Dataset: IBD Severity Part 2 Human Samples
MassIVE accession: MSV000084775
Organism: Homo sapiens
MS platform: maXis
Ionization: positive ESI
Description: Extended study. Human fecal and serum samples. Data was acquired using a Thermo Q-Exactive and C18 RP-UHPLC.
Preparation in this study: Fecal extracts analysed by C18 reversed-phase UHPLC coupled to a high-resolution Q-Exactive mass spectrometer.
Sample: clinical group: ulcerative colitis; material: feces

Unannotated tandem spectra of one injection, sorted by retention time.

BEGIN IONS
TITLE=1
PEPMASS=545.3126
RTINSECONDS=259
124.076 9
149.129 6
225.110 7
271.142 29
297.160 34
298.163 24
406.212 25
418.208 10
419.220 64
420.227 33
421.234 100
422.239 35
423.236 7
545.309 8
END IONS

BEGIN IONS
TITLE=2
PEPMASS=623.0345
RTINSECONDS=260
331.953 4
353.955 4
373.177 6
393.969 11
413.977 6
415.973 10
455.986 10
457.986 4
475.995 14
477.989 25
540.007 70
541.011 7
558.019 21
623.032 100
END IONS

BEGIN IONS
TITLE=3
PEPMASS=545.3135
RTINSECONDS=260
271.142 26
272.132 8
297.160 26
298.166 22
404.194 11
406.210 18
407.213 12
418.218 7
419.221 48
420.226 38
421.236 100
422.239 25
543.302 8
545.312 26
END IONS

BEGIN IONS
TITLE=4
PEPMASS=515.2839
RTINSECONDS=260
95.079 5
142.023 5
203.054 5
309.160 7
337.236 7
396.329 14
397.322 5
414.334 6
431.175 7
455.270 5
494.286 5
512.293 7
513.271 8
515.283 100
END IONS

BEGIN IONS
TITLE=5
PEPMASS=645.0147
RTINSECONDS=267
217.134 41
291.165 38
354.262 33
398.203 43
442.673 37
500.218 39
516.231 55
563.224 38
621.306 66
622.020 46
643.232 36
643.302 36
645.015 100
END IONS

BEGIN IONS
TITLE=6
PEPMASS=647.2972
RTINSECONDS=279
123.042 11
180.102 50
181.106 11
301.154 7
303.172 26
304.166 7
320.110 6
340.151 14
341.154 8
358.168 24
522.211 100
523.216 23
524.215 14
529.232 7
END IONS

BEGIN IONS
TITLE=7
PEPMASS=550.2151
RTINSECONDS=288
157.101 17
175.118 11
184.073 12
393.210 64
411.221 100
412.221 18
429.231 42
431.239 20
447.240 20
491.178 34
509.189 25
527.198 31
547.322 13
547.353 14
END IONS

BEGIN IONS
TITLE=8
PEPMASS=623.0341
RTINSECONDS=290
331.955 7
351.959 7
393.971 13
395.969 4
413.977 9
415.973 9
455.987 14
457.986 4
475.994 19
477.987 39
540.005 79
541.010 9
558.016 26
623.034 100
END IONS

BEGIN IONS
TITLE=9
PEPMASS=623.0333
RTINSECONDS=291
289.942 6
331.953 8
351.957 6
393.972 17
413.973 9
415.970 10
455.987 14
457.981 6
475.993 21
477.990 35
540.005 97
541.012 10
558.017 29
623.030 100
END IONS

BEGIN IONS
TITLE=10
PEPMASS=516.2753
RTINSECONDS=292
73.028 6
135.114 6
142.937 48
161.098 7
162.111 100
163.117 12
215.144 6
253.091 6
310.182 5
313.162 9
332.154 7
355.169 9
395.303 6
457.207 11
END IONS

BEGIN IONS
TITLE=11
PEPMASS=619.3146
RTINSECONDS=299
299.137 6
331.948 7
351.962 7
393.965 14
413.976 13
415.973 10
455.985 12
457.978 6
475.992 18
477.986 32
494.233 5
540.005 100
558.015 29
587.282 5
END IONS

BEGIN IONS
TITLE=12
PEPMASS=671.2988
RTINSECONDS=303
124.075 6
180.101 100
181.105 14
303.170 42
304.171 8
END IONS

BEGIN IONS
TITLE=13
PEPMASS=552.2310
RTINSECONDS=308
149.130 13
201.162 15
395.226 70
396.228 21
413.235 100
414.245 29
431.246 56
432.247 16
493.194 88
494.196 47
511.204 93
512.205 20
529.211 42
530.219 16
END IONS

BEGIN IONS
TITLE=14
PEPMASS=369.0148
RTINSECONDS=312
95.082 7
145.097 8
157.102 7
159.117 12
199.148 9
211.144 7
213.164 14
245.155 20
247.167 9
254.203 15
287.197 7
310.182 8
353.247 8
355.264 100
END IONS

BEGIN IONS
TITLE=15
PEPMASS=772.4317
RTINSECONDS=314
180.101 62
181.104 7
303.170 100
304.174 13
345.179 10
357.180 85
358.185 29
482.265 82
483.268 34
647.346 23
648.343 14
649.352 5
END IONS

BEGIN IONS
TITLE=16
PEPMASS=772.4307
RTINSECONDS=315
180.100 65
181.104 11
303.170 100
304.175 16
345.179 7
357.180 82
358.186 33
359.193 11
482.263 65
483.267 28
647.345 25
648.341 15
649.351 4
END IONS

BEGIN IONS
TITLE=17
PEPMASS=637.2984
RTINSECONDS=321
180.098 11
224.065 35
301.151 14
303.168 9
313.150 20
335.132 100
336.146 13
347.139 19
351.126 11
387.137 10
512.217 19
617.286 18
635.269 16
637.296 66
END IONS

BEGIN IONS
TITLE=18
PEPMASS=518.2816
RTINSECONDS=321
201.164 6
279.040 6
347.112 6
395.227 23
396.228 6
413.236 51
414.242 10
431.247 100
432.253 21
449.257 77
450.259 31
451.259 6
467.267 100
468.269 36
END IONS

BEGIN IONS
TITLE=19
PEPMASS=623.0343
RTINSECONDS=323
289.943 6
331.953 6
351.962 7
393.971 16
413.978 9
415.972 12
455.987 20
457.981 4
475.994 19
477.990 39
540.006 100
541.011 12
558.020 31
623.031 96
END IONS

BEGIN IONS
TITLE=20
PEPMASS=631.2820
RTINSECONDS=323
180.101 15
303.171 8
329.118 61
347.128 74
348.126 15
359.125 16
365.139 76
366.138 12
452.186 16
506.200 19
508.211 49
509.216 17
524.203 7
631.279 100
END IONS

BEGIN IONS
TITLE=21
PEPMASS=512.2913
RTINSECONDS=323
166.085 9
180.102 100
303.169 97
304.174 16
316.142 80
329.116 42
347.127 78
348.126 15
357.279 9
365.138 94
431.245 9
449.261 19
467.270 23
468.265 10
END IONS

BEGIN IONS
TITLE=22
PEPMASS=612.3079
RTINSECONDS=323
180.101 7
202.084 8
303.169 29
304.172 6
313.151 100
314.152 9
325.151 51
326.154 6
468.255 5
490.230 12
508.205 4
END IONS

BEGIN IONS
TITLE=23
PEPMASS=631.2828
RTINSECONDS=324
329.115 43
347.128 100
348.131 18
360.129 12
365.139 98
366.142 14
377.138 19
452.180 11
506.194 24
507.192 10
508.215 34
509.213 10
537.313 10
631.280 98
END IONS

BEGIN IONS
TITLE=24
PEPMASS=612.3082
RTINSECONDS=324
180.099 8
202.083 15
303.170 13
313.151 100
314.157 12
325.152 62
326.159 9
490.229 15
493.193 10
511.203 7
END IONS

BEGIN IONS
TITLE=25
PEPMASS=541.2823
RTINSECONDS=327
142.937 11
162.111 100
341.187 12
343.163 7
344.183 11
358.194 17
383.201 9
416.192 25
417.205 24
418.208 10
459.347 39
460.350 9
485.229 7
541.275 12
END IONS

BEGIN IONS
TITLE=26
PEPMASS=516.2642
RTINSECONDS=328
365.320 4
429.235 37
430.240 7
431.250 5
447.242 16
449.254 6
465.254 100
466.259 27
467.257 13
END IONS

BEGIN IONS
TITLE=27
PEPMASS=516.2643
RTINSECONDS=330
173.135 6
201.161 5
383.330 5
384.332 6
429.229 35
430.241 8
447.238 28
448.252 5
449.253 7
463.286 26
465.251 100
466.257 16
467.268 6
484.254 5
END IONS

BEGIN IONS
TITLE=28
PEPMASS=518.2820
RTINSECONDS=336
395.224 23
413.235 74
414.241 22
429.234 18
430.237 7
431.244 100
432.243 36
433.252 9
447.242 32
449.257 59
450.261 24
465.259 13
466.259 8
467.264 13
END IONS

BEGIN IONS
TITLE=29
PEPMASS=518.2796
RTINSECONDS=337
262.249 7
395.226 26
413.237 78
414.237 24
429.230 10
431.246 100
432.248 23
447.239 8
449.255 89
450.266 18
465.251 8
467.265 48
468.269 12
495.258 6
END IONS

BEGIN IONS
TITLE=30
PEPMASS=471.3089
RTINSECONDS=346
135.003 6
140.112 7
165.092 6
184.071 18
211.202 7
390.855 5
427.213 18
429.226 9
433.234 9
435.247 6
445.234 15
447.242 12
469.290 6
471.304 100
END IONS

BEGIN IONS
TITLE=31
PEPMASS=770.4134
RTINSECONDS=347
180.102 9
224.943 6
301.152 100
302.156 24
303.167 29
357.179 28
358.191 14
437.199 8
438.195 8
480.248 66
482.264 36
483.274 12
645.322 16
646.343 7
END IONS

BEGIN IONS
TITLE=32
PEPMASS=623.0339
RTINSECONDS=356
289.941 6
331.951 7
351.959 5
393.972 13
413.977 11
415.969 11
455.988 10
475.995 15
477.989 32
478.987 4
540.006 80
541.008 11
558.016 27
623.031 100
END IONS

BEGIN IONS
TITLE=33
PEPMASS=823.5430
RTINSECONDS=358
357.286 5
427.167 3
429.263 3
431.251 19
434.193 5
437.265 6
449.257 16
450.256 4
467.264 7
618.394 3
627.389 13
627.894 14
628.408 6
823.540 100
END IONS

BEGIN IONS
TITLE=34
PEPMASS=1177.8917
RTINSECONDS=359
357.278 67
358.282 17
375.289 38
376.292 10
393.299 7
767.584 10
768.584 5
785.593 100
786.597 51
787.599 13
END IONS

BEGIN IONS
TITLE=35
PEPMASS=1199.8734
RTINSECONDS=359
413.265 4
415.281 77
416.285 20
433.293 13
807.575 100
808.579 51
809.582 14
END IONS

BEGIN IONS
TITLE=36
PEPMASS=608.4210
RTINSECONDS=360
357.278 100
358.281 30
411.268 6
412.274 9
412.776 6
421.276 5
449.256 6
599.414 5
608.421 14
END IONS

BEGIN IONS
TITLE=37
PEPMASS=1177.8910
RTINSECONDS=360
357.279 93
358.281 27
375.290 43
376.293 11
393.299 9
767.583 12
768.583 4
783.575 9
784.579 5
785.594 100
786.596 52
787.600 14
END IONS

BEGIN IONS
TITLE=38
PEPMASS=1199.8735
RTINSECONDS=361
413.266 53
414.270 16
415.281 82
416.285 23
433.290 14
805.558 14
806.560 6
807.576 100
808.578 58
809.581 16
END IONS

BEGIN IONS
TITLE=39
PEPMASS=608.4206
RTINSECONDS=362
339.267 7
355.261 9
357.278 100
358.281 36
402.261 11
402.758 9
410.257 25
410.761 10
411.267 30
411.764 12
412.271 12
431.248 5
447.243 13
608.418 7
END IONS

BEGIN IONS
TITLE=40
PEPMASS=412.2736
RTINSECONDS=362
109.100 9
121.099 7
147.115 7
149.132 8
161.130 6
215.181 7
247.168 7
275.197 6
339.268 6
355.261 17
356.262 7
357.278 100
358.279 23
373.273 6
END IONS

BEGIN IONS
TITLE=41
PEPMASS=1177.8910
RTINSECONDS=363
339.269 4
357.279 85
358.280 23
375.289 42
376.287 4
391.290 6
393.304 10
767.585 9
783.419 4
783.591 16
784.587 9
785.591 100
786.594 49
787.596 10
END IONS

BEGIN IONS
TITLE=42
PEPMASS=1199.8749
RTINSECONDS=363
373.283 6
413.268 81
415.282 100
416.281 21
433.298 16
434.297 6
437.335 6
791.572 6
805.567 7
806.553 15
807.574 92
808.475 6
808.575 42
809.582 19
END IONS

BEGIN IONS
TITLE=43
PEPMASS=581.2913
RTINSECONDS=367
125.092 6
142.938 100
144.932 7
155.011 8
160.951 9
174.055 16
192.060 7
238.115 8
359.232 6
433.847 5
475.370 7
481.334 7
547.232 5
557.292 8
END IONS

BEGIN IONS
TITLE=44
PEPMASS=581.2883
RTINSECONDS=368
142.938 100
144.933 7
146.060 28
160.948 6
191.107 6
192.062 24
209.126 6
355.261 10
356.268 6
482.336 7
492.999 6
557.274 9
558.283 10
565.392 20
END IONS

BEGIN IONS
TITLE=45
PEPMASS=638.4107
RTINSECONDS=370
134.059 70
135.060 10
149.089 5
152.069 100
153.073 17
164.919 20
183.110 5
337.275 5
451.323 6
461.231 6
469.327 14
473.197 17
620.396 5
621.430 5
END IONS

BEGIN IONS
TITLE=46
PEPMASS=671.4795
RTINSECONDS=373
355.215 44
356.219 4
373.227 100
374.231 18
375.238 8
391.239 40
392.237 6
671.483 46
END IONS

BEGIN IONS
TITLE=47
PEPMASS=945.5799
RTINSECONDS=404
453.297 11
515.264 44
516.268 15
533.280 100
534.279 26
535.286 6
945.579 5
END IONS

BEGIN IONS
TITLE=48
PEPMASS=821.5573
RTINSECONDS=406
142.936 2
159.117 1
343.219 2
355.225 3
355.260 2
356.264 4
367.338 2
374.276 2
413.269 1
414.274 2
431.284 2
523.246 2
744.632 1
821.554 100
END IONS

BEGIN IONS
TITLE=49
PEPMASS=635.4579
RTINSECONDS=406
319.191 5
335.131 6
337.205 69
338.209 12
355.213 100
356.219 23
357.214 4
373.226 8
END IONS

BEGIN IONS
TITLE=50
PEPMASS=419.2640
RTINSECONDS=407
146.982 8
147.118 6
149.130 7
221.056 8
245.155 8
259.168 7
319.240 6
321.147 18
322.143 6
337.206 11
355.262 100
356.271 26
401.345 7
411.216 18
END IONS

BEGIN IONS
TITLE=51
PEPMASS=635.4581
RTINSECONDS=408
225.073 6
261.100 7
333.189 5
335.132 19
336.139 9
337.206 72
338.209 12
339.221 5
355.213 100
356.217 24
373.226 12
615.273 12
633.360 5
END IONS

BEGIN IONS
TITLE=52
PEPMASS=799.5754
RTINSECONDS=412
159.115 6
241.195 5
245.148 7
254.790 5
337.250 10
355.263 100
356.271 21
371.253 11
373.271 10
664.744 5
709.508 5
762.530 8
796.488 6
END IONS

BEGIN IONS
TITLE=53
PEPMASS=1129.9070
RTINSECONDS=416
341.284 7
359.294 100
360.297 26
735.593 7
753.602 11
754.607 6
END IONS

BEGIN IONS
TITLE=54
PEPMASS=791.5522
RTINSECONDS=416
359.296 10
415.251 39
416.254 8
433.263 45
434.266 9
451.273 100
452.278 30
453.280 5
791.550 83
END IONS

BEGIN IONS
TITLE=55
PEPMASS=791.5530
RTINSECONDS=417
359.294 10
415.250 29
416.253 8
433.261 40
434.265 13
451.273 100
452.277 25
453.285 4
455.265 4
455.309 5
773.542 5
791.551 82
END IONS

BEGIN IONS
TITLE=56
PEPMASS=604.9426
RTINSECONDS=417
137.129 8
177.171 7
195.136 8
245.222 6
341.283 11
357.279 11
358.279 5
359.294 100
360.298 23
397.239 11
415.245 9
416.256 7
433.259 12
557.407 5
END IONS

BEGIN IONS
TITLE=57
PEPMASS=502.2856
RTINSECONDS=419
397.239 34
398.240 13
415.251 56
416.253 18
417.256 4
433.262 74
434.265 20
451.272 100
452.276 26
453.278 8
499.376 5
END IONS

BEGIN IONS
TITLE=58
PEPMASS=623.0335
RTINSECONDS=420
134.059 8
331.952 6
393.969 17
395.965 5
413.976 11
415.972 12
455.986 13
457.982 5
475.993 15
477.988 35
540.007 82
541.010 9
558.016 31
623.030 100
END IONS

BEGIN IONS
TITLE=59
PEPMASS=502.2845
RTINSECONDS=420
124.038 10
397.243 31
398.238 8
413.241 6
415.250 62
416.255 19
417.249 4
433.261 57
434.263 18
451.272 100
452.277 31
469.282 6
499.373 6
500.385 5
END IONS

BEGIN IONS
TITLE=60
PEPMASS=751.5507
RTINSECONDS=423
319.224 100
320.229 25
321.255 5
339.265 5
340.265 8
341.207 10
357.277 49
358.280 13
359.290 7
375.291 10
376.291 5
455.306 13
END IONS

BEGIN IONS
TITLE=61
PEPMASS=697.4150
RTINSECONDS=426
321.225 5
697.413 100
END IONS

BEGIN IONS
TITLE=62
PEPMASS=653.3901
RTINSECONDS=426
353.209 4
396.210 4
653.385 100
END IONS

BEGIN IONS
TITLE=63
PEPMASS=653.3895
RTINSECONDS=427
297.098 5
323.252 6
336.182 5
337.180 12
339.182 7
339.220 4
353.266 16
355.192 17
356.195 7
375.233 4
502.374 4
632.440 4
650.455 5
653.386 100
END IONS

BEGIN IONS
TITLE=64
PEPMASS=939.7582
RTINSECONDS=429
345.237 12
357.231 5
639.488 100
640.491 39
641.493 9
END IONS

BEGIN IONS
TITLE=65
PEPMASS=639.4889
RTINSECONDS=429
321.209 13
339.220 71
340.223 13
357.231 100
358.234 22
375.241 45
376.245 9
639.488 29
END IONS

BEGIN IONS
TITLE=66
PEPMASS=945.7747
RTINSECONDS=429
345.237 100
346.241 20
640.492 11
641.494 13
643.482 5
END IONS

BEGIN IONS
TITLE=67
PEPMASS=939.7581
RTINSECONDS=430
345.237 10
357.231 4
639.487 100
640.491 39
641.493 9
END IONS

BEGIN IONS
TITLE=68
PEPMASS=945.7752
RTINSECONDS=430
345.237 100
346.240 20
640.490 12
641.494 15
642.493 4
643.482 5
645.503 4
END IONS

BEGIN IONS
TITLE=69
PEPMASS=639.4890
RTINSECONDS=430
321.209 11
339.220 69
340.224 13
357.231 100
358.234 22
375.241 45
376.245 9
639.487 27
END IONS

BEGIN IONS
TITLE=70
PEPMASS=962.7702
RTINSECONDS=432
345.238 13
361.211 4
639.487 20
640.489 9
658.466 4
659.456 6
661.469 91
662.499 100
663.505 38
664.511 10
667.485 24
668.491 5
END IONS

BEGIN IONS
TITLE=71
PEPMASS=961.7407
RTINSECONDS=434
345.235 6
637.463 4
639.480 9
640.409 5
640.479 5
657.457 8
659.448 7
661.466 100
662.388 5
662.483 68
663.510 14
664.386 5
664.508 7
667.484 15
END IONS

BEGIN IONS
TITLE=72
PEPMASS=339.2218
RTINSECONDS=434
71.953 3
72.960 4
128.988 4
187.066 4
243.121 4
287.151 4
321.149 3
321.210 66
322.209 21
339.220 100
END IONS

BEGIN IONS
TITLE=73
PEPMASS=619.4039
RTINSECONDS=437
351.960 8
353.952 5
373.962 7
393.968 15
413.974 13
415.973 10
455.989 16
457.978 7
475.995 19
477.988 43
540.009 100
541.006 13
558.018 32
619.404 85
END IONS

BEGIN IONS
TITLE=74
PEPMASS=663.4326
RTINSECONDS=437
109.100 3
345.233 4
391.211 3
402.239 3
489.278 4
661.475 3
663.431 100
END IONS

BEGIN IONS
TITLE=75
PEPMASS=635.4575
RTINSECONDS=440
337.203 44
338.208 9
343.222 4
355.215 100
356.218 22
373.225 63
374.228 14
635.457 45
END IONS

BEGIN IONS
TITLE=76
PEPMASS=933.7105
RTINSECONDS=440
343.221 27
635.456 100
636.459 42
637.463 9
END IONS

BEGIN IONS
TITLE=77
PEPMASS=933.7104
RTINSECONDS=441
343.221 26
635.456 100
636.460 39
637.462 9
END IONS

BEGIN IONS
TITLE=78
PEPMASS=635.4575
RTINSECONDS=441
337.205 43
338.208 9
355.215 100
356.218 17
373.226 65
374.228 14
635.457 48
END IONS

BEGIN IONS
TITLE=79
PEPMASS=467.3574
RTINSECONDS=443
81.070 13
109.102 8
141.126 25
151.121 10
245.223 13
253.252 14
299.256 27
337.208 24
343.222 17
355.215 100
356.219 25
373.226 89
374.231 13
465.345 37
END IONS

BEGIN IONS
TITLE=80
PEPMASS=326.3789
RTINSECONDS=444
186.223 25
187.222 4
227.068 5
326.379 100
END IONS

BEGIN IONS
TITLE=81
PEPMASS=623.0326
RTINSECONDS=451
331.953 6
351.958 6
393.970 16
395.966 4
413.977 9
415.971 11
455.988 16
457.982 7
475.991 19
477.988 27
540.004 81
541.012 11
558.014 26
623.032 100
END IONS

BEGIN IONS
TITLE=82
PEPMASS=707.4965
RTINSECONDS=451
132.989 6
256.866 6
304.904 5
356.286 5
391.321 5
470.810 5
707.492 100
END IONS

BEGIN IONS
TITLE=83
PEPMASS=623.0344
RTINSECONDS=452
245.934 5
331.951 10
393.971 16
413.977 12
415.971 12
455.991 15
475.996 14
477.987 35
540.006 99
541.005 12
558.018 29
619.434 14
620.443 11
623.032 100
END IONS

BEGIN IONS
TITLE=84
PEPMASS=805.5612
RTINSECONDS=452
184.073 3
343.219 4
397.261 3
465.044 3
739.461 3
805.561 100
END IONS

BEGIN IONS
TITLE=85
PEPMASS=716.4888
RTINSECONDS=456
306.278 100
307.283 22
308.297 6
324.286 6
337.216 5
341.175 9
375.245 11
513.136 5
566.334 5
END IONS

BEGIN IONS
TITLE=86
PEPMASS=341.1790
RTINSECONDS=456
97.965 11
110.973 10
131.001 10
151.004 15
155.011 7
165.023 8
183.036 15
193.054 9
197.064 11
205.053 10
223.060 8
241.071 10
303.164 7
341.178 100
END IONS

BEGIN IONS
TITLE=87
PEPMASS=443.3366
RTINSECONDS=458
127.005 4
273.218 6
443.336 100
END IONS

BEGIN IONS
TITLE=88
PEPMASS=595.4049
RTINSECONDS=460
301.199 5
307.149 5
317.178 95
318.180 21
319.180 5
335.191 100
336.190 26
592.417 7
593.406 6
END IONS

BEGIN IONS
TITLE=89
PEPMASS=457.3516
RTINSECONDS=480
162.019 7
343.200 4
410.195 3
457.349 100
END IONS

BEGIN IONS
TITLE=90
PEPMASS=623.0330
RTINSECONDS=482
331.957 7
343.194 100
344.198 21
393.968 10
413.978 9
415.974 7
455.985 10
475.997 16
477.990 29
540.008 69
541.010 7
558.018 23
602.023 6
623.033 100
END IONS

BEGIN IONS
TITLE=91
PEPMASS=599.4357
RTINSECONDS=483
319.195 43
320.195 6
337.204 100
338.208 19
355.214 11
END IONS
